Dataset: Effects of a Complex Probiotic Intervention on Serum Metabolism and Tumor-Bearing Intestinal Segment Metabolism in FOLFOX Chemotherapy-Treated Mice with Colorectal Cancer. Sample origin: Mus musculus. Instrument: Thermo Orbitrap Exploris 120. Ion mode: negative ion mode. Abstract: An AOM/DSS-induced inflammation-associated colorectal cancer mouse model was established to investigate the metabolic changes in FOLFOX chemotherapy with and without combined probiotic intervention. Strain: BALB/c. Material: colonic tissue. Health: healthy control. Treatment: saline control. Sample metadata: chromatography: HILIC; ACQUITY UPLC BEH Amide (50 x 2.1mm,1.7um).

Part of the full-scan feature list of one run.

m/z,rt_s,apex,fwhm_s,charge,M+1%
154.025,51,6.1e5,6,-,-
389.057,51,5.9e5,5,-,-
198.028,51,5.2e5,5,-,-
171.102,51,4.7e5,6,-,-
283.950,51,3.5e5,12,-,-
432.222,51,3.4e5,20,-,-
502.140,51,3.2e5,5,-,-
97.004,51,3.1e5,37,-,-
384.980,51,3.0e5,15,-,-
307.029,51,3.0e5,5,-,-
112.012,51,2.4e5,18,-,-
349.957,51,1.8e5,13,-,-
275.040,51,1.6e5,12,-,-
355.248,51,1.6e5,3,-,-
289.994,51,1.5e5,11,-,-
224.041,51,1.4e5,12,-,-
364.038,51,1.4e5,6,-,-
165.005,52,1.8e6,6,-,-
282.008,52,1.4e6,6,-,-
88.004,52,1.1e6,23,-,-
183.015,52,9.4e5,17,-,-
358.006,52,6.0e5,5,-,-
297.982,52,5.3e5,6,-,-
417.051,52,5.2e5,4,-,-
373.980,52,4.5e5,5,-,-
433.024,52,4.2e5,5,-,-
409.002,52,3.0e5,5,-,-
366.984,52,2.7e5,9,-,-
410.054,52,2.6e5,5,-,-
382.959,52,2.5e5,5,-,-
337.039,52,2.4e5,4,-,-
342.995,52,2.3e5,5,-,-
272.933,52,2.0e5,11,-,-
272.943,52,1.8e5,15,-,-
333.010,52,1.7e5,8,-,-
458.957,52,1.6e5,3,-,-
509.975,52,1.5e5,3,-,-
121.999,52,1.4e5,4,-,-
123.902,52,1.3e5,16,-,-
173.118,52,1.5e6,5,-,-
276.036,52,7.5e5,14,-,-
255.011,52,4.7e5,18,-,-
238.937,52,3.4e5,19,-,-
270.985,52,2.5e5,17,-,-
308.985,52,2.4e5,17,-,-
270.945,52,2.1e5,15,-,-
305.012,52,2.0e5,10,-,-
280.029,52,1.7e5,10,-,-
308.954,52,1.6e5,6,-,-
326.012,52,1.5e5,13,-,-
358.969,52,1.4e5,3,-,-
254.999,52,1.3e5,12,-,-
120.020,52,1.3e5,21,-,-
324.073,53,7.8e5,6,1,16
222.963,53,7.0e5,19,-,-
196.985,53,2.9e5,17,-,-
431.092,53,2.0e5,5,-,-
317.097,53,1.4e5,4,-,-
257.077,54,1.2e6,5,1,11
582.326,54,7.9e5,3,-,-
565.299,54,7.2e5,3,1,38
583.307,54,6.6e5,3,-,-
320.072,54,6.2e5,5,-,-
487.271,54,5.9e5,3,1,30
258.024,54,5.1e5,13,-,-
275.051,54,3.7e5,13,-,-
587.282,54,3.1e5,3,-,-
476.259,54,3.1e5,3,-,-
288.011,54,2.5e5,18,-,-
179.038,54,1.5e5,18,-,-
272.025,54,1.4e5,11,-,-
489.260,54,1.4e5,3,-,-
376.305,54,1.2e6,3,-,-
117.055,54,8.7e5,8,-,-
282.028,54,3.6e5,5,-,-
331.053,54,2.5e5,10,-,-
492.235,54,2.1e5,4,-,-
471.258,54,2.1e5,16,-,-
603.253,54,1.9e5,3,-,-
217.970,54,1.9e5,16,-,-
454.279,54,1.9e5,3,-,-
112.015,54,1.7e5,18,-,-
367.211,54,1.5e5,16,-,-
182.988,54,1.3e5,15,-,-
483.271,55,1.4e6,15,1,30
575.267,55,1.3e6,5,1,30
574.285,55,1.2e6,5,-,-
557.258,55,7.4e5,5,1,42
446.238,55,7.1e5,5,1,22
579.240,55,4.5e5,5,1,23
468.220,55,4.4e5,5,1,27
271.074,55,4.0e5,4,-,-
484.194,55,3.0e5,5,-,-
481.219,55,2.5e5,5,-,-
84.009,55,2.3e5,24,-,-
595.211,55,2.2e5,5,-,-
199.022,55,2.0e5,22,-,-
485.200,55,1.9e5,15,-,-
96.009,55,1.4e5,17,-,-
216.098,55,1.4e5,3,-,-
